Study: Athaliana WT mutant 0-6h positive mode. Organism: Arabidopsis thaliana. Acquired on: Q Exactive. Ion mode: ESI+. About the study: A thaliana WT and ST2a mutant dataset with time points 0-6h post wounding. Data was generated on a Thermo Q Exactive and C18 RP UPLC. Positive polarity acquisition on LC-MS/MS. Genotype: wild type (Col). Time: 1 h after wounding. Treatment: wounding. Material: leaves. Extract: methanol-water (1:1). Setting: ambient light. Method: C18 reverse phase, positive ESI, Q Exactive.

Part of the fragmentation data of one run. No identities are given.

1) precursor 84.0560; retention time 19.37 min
m/z 55.042:2.4%  56.050:69.6%  57.053:100.0%  67.030:3.3%  84.056:57.1%.

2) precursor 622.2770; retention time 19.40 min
m/z 417.170:20.2%  447.181:30.9%  461.196:24.3%  475.212:68.1%  503.207:35.7%  535.233:55.4%  562.255:22.4%  563.264:100.0%  607.254:22.6%  622.277:77.5%.

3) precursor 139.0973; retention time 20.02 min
m/z 56.050:27.5%  66.034:30.1%  70.066:23.9%  81.045:27.4%  95.061:17.3%  97.076:41.0%  98.072:18.7%  107.061:33.6%  122.071:62.0%  139.098:100.0%.

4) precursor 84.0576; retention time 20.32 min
m/z 56.050:79.6%  57.053:100.0%  67.030:4.3%  84.056:62.6%.

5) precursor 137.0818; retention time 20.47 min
m/z 54.034:10.5%  68.050:14.1%  69.045:18.7%  81.045:18.0%  95.061:26.8%  96.056:25.7%  97.064:12.9%  110.071:26.9%  110.079:14.2%  137.082:100.0%.

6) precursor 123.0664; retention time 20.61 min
m/z 54.034:37.5%  55.030:15.5%  81.045:44.6%  82.040:18.7%  82.049:20.1%  82.053:81.3%  82.066:14.7%  95.061:15.2%  96.056:16.4%  123.066:100.0%.

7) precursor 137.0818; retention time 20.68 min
m/z 54.034:11.7%  68.050:15.2%  69.045:19.3%  81.045:20.3%  95.061:29.2%  96.056:29.6%  97.064:13.1%  110.071:27.8%  110.080:14.9%  137.082:100.0%.

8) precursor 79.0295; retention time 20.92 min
m/z 52.019:100.0%  53.003:3.5%  66.034:2.3%  79.030:11.1%.

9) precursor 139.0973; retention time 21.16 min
m/z 56.050:31.5%  66.034:37.1%  70.066:24.2%  81.045:29.9%  95.061:21.0%  97.064:23.9%  97.076:46.1%  107.061:41.5%  122.071:63.8%  139.098:100.0%.

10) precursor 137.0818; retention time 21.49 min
m/z 54.034:9.1%  68.050:14.0%  69.045:17.3%  81.045:18.3%  95.061:27.1%  96.056:25.1%  97.064:11.4%  110.071:26.4%  110.080:14.3%  137.082:100.0%.

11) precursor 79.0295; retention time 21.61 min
m/z 52.019:100.0%  53.003:2.8%  66.034:2.1%  79.030:11.4%.

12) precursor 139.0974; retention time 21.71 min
m/z 56.050:27.4%  66.034:33.0%  70.066:27.7%  81.045:32.6%  97.064:18.8%  97.076:43.4%  98.072:18.1%  107.061:40.1%  122.071:62.9%  139.098:100.0%.

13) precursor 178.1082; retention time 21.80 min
m/z 54.034:19.7%  68.050:32.5%  69.045:18.4%  95.061:57.0%  96.056:22.0%  110.071:58.7%  136.087:82.8%  137.082:77.1%  161.082:27.0%  178.109:100.0%.

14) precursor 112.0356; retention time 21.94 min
m/z 59.931:9.0%  70.066:3.2%  76.933:3.1%  79.997:22.7%  86.942:3.9%  89.002:100.0%  98.007:11.9%  99.949:3.5%  100.957:6.7%.

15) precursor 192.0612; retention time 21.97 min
m/z 68.953:23.4%  68.983:42.3%  82.014:34.8%  86.993:33.3%  100.025:33.6%  105.003:11.2%  110.009:30.2%  128.019:100.0%  146.030:6.8%  151.035:13.9%.

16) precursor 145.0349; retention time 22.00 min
m/z 60.987:27.3%  62.930:63.2%  78.997:22.7%  97.008:13.9%  103.956:9.8%  104.009:6.0%  121.966:66.8%  122.019:100.0%  140.030:3.7%  145.035:7.5%.

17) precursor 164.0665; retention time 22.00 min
m/z 72.938:9.4%  82.014:15.4%  100.025:100.0%  113.964:7.2%  118.035:33.7%  123.040:24.5%  140.030:3.7%  140.972:3.8%  141.033:3.1%  141.051:9.9%.

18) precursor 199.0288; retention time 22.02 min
m/z 60.987:9.6%  63.003:11.5%  78.998:78.9%  97.008:65.6%  106.992:87.1%  125.003:100.0%  130.008:8.2%  148.018:6.6%  158.003:60.6%  176.013:18.4%.

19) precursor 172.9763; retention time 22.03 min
m/z 60.987:15.8%  78.998:10.1%  80.993:20.6%  97.008:4.9%  99.004:43.4%  104.009:13.7%  122.019:100.0%  132.004:29.0%  145.035:4.7%  150.014:85.4%.

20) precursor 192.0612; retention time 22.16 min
m/z 68.943:13.4%  68.983:16.4%  82.014:13.5%  86.993:28.8%  100.025:40.6%  105.003:31.8%  110.009:12.1%  128.019:100.0%  146.030:15.8%  151.035:17.7%.

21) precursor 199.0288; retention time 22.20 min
m/z 60.987:6.9%  63.003:7.8%  74.097:8.2%  78.998:57.7%  97.008:74.8%  106.992:59.2%  125.003:100.0%  148.018:6.6%  158.003:45.1%  176.013:19.3%.

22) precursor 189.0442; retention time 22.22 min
m/z 84.960:3.5%  88.953:8.5%  97.008:7.3%  113.964:6.0%  120.024:13.3%  138.034:90.3%  148.018:57.8%  161.050:6.1%  166.029:100.0%  189.045:9.6%.

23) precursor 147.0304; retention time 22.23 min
m/z 60.987:14.6%  64.928:5.9%  78.997:11.1%  97.008:13.1%  99.004:2.1%  122.019:5.2%  123.964:6.0%  124.015:100.0%  142.025:7.0%  147.031:9.6%.

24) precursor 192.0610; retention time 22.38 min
m/z 68.983:21.1%  82.014:15.8%  86.993:29.1%  100.025:40.5%  105.003:27.7%  110.009:10.3%  118.035:10.8%  128.019:100.0%  146.030:14.8%  151.035:14.0%.

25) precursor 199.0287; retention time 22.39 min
m/z 63.003:6.7%  74.097:13.7%  78.997:41.5%  97.008:75.6%  106.992:49.4%  125.003:100.0%  130.008:5.2%  148.018:5.7%  158.003:40.9%  176.013:19.9%.

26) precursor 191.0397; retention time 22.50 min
m/z 72.938:25.2%  80.945:27.2%  113.964:46.6%  116.966:50.5%  138.034:17.1%  139.982:30.9%  140.030:100.0%  150.014:20.0%  167.977:36.8%  168.024:56.3%.

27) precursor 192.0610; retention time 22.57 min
m/z 68.983:19.5%  82.014:14.9%  86.993:33.3%  100.025:44.9%  105.003:32.1%  110.009:7.8%  118.035:10.5%  128.019:100.0%  146.030:16.6%  151.035:10.7%.

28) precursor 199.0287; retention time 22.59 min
m/z 60.987:6.8%  63.003:7.6%  74.097:25.0%  78.997:50.4%  97.008:81.5%  106.992:47.4%  125.003:100.0%  148.018:6.0%  158.003:39.3%  176.013:20.3%.

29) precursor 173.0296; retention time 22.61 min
m/z 60.987:13.0%  78.997:10.1%  80.993:14.2%  90.904:5.0%  97.008:7.3%  99.004:42.7%  104.009:8.5%  122.019:100.0%  132.003:22.7%  150.014:85.9%.

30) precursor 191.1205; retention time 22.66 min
m/z 72.938:26.3%  80.945:44.9%  113.964:35.9%  116.966:73.1%  138.034:18.3%  139.982:48.3%  140.030:100.0%  150.014:21.5%  167.977:60.0%  168.024:62.1%.

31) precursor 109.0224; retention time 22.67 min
m/z 67.055:3.8%  68.050:3.5%  70.942:14.9%  74.998:2.8%  77.002:48.6%  82.065:2.7%  86.007:100.0%  88.953:6.4%  95.012:2.9%  106.963:2.8%.

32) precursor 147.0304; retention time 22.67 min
m/z 60.987:9.1%  64.928:3.6%  78.997:11.2%  97.008:18.7%  99.003:2.7%  122.019:5.1%  123.964:4.1%  124.015:100.0%  142.025:10.7%  147.031:9.1%.

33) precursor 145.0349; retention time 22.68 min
m/z 60.987:26.6%  62.930:2.2%  78.998:19.0%  80.993:2.8%  97.008:11.0%  99.004:2.3%  104.009:4.8%  121.966:2.7%  122.019:100.0%  145.035:2.1%.

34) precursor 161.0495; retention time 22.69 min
m/z 56.965:2.3%  60.987:3.7%  78.997:6.0%  97.008:10.2%  120.024:8.5%  120.056:3.0%  121.063:2.2%  134.071:3.3%  138.034:100.0%  161.050:17.4%.

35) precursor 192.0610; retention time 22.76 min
m/z 68.983:18.0%  82.014:13.0%  86.993:31.0%  100.025:41.2%  105.004:35.9%  110.009:8.6%  118.035:12.0%  128.019:100.0%  146.030:16.5%  151.035:7.8%.

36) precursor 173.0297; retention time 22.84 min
m/z 60.987:10.4%  78.997:9.3%  80.993:9.5%  90.904:6.6%  97.008:8.5%  99.004:46.4%  104.009:4.6%  122.019:100.0%  132.003:18.0%  150.014:86.1%.

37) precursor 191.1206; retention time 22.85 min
m/z 72.938:25.4%  80.946:64.1%  98.956:18.0%  113.964:34.2%  116.966:100.0%  139.982:53.3%  140.030:81.2%  150.014:14.8%  167.977:71.7%  168.025:48.1%.

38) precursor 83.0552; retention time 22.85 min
m/z 56.050:100.0%  67.030:5.3%  67.055:4.1%.

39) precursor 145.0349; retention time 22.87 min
m/z 60.987:26.0%  78.998:21.3%  80.993:2.3%  97.008:13.0%  99.004:2.6%  104.009:3.9%  121.966:2.6%  122.019:100.0%  145.035:2.6%.

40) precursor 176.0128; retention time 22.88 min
m/z 78.998:37.5%  84.960:6.2%  97.008:100.0%  106.992:36.9%  125.003:93.5%  138.034:10.7%  148.018:9.8%  158.003:21.7%  166.029:8.0%  176.013:13.1%.

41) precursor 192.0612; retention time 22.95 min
m/z 68.983:18.1%  82.014:14.6%  86.993:28.8%  100.025:40.8%  105.003:33.5%  110.009:8.9%  118.035:10.9%  123.964:8.4%  128.019:100.0%  146.030:16.9%.

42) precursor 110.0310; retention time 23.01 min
m/z 55.935:2.8%  72.938:23.7%  77.999:98.0%  87.004:100.0%  90.948:6.7%.

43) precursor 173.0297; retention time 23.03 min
m/z 60.987:10.7%  78.997:10.9%  80.993:11.8%  90.904:9.8%  97.008:11.5%  99.004:49.8%  104.009:6.6%  122.019:100.0%  132.003:21.4%  150.014:91.8%.

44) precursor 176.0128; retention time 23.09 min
m/z 60.987:5.6%  78.997:36.0%  97.008:100.0%  106.992:37.5%  120.024:4.6%  125.003:98.6%  138.034:5.8%  148.018:6.3%  158.003:25.7%  176.013:15.9%.

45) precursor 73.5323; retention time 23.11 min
m/z 52.979:3.0%  55.055:3.2%  56.022:3.3%  56.050:100.0%  57.034:10.6%  67.353:3.0%.

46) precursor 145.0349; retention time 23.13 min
m/z 60.987:22.6%  62.930:2.9%  75.027:2.7%  78.998:19.3%  93.037:2.7%  97.008:13.7%  99.003:2.8%  104.009:3.1%  121.966:2.8%  122.019:100.0%.

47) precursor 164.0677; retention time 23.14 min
m/z 82.014:15.3%  91.055:4.2%  100.025:100.0%  105.037:3.1%  118.035:39.9%  123.040:5.9%  136.045:4.3%  140.030:5.9%  141.033:3.3%  164.070:4.0%.

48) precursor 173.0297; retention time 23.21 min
m/z 60.987:7.0%  78.997:8.4%  80.993:7.7%  90.904:12.8%  97.008:13.1%  99.004:49.0%  122.019:100.0%  132.003:17.7%  149.940:8.3%  150.014:84.1%.

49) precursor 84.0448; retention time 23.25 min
m/z 53.003:0.7%  56.050:19.4%  57.053:0.5%  67.055:0.7%  84.045:100.0%.

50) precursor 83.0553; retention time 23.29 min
m/z 53.003:3.2%  56.050:100.0%  67.030:4.7%.

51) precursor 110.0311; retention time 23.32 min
m/z 72.938:14.8%  77.999:65.3%  87.004:100.0%  90.948:6.4%  96.010:2.1%  110.035:2.8%.

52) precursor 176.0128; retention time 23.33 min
m/z 60.987:5.3%  78.998:34.0%  81.001:3.8%  97.008:100.0%  106.992:33.3%  125.003:89.2%  138.034:3.3%  148.018:4.2%  158.003:19.6%  176.013:13.9%.

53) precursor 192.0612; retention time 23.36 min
m/z 68.983:16.3%  82.014:10.8%  86.993:26.8%  100.025:48.8%  105.003:40.0%  118.035:9.7%  123.964:8.5%  128.019:100.0%  146.030:16.8%  169.034:14.4%.

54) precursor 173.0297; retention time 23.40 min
m/z 60.987:7.9%  78.997:8.1%  80.993:7.6%  90.904:16.2%  97.008:13.1%  99.004:47.1%  122.019:100.0%  132.003:16.7%  149.940:7.0%  150.014:81.0%.

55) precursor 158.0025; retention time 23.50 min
m/z 54.948:5.1%  56.965:5.2%  60.987:4.7%  63.003:5.2%  70.942:5.4%  78.998:34.5%  97.008:100.0%  106.992:29.3%  111.968:8.7%  125.003:88.7%.

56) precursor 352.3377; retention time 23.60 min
m/z 59.032:25.4%  61.011:32.1%  73.047:22.8%  75.027:39.6%  77.042:100.0%  79.021:17.6%  91.058:64.5%  93.037:74.4%  95.016:9.0%  105.073:14.0%.

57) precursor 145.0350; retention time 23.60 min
m/z 60.987:14.0%  75.027:4.7%  78.997:17.1%  93.037:5.1%  97.008:20.8%  99.003:3.4%  99.044:2.3%  104.009:3.0%  121.966:3.6%  122.019:100.0%.

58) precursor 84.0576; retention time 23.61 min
m/z 56.050:32.9%  57.045:0.9%  67.030:1.0%  77.900:0.8%  84.056:100.0%.

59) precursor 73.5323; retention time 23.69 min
m/z 52.200:6.7%  55.098:6.2%  56.050:100.0%  56.058:18.8%  57.034:13.9%  57.579:6.2%  61.352:6.5%  63.624:6.3%  68.447:6.7%  71.030:18.3%.

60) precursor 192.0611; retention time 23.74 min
m/z 68.983:16.8%  82.014:10.4%  86.993:30.5%  100.025:46.1%  105.003:34.4%  118.035:11.5%  123.964:12.0%  128.019:100.0%  146.030:16.8%  169.034:25.9%.
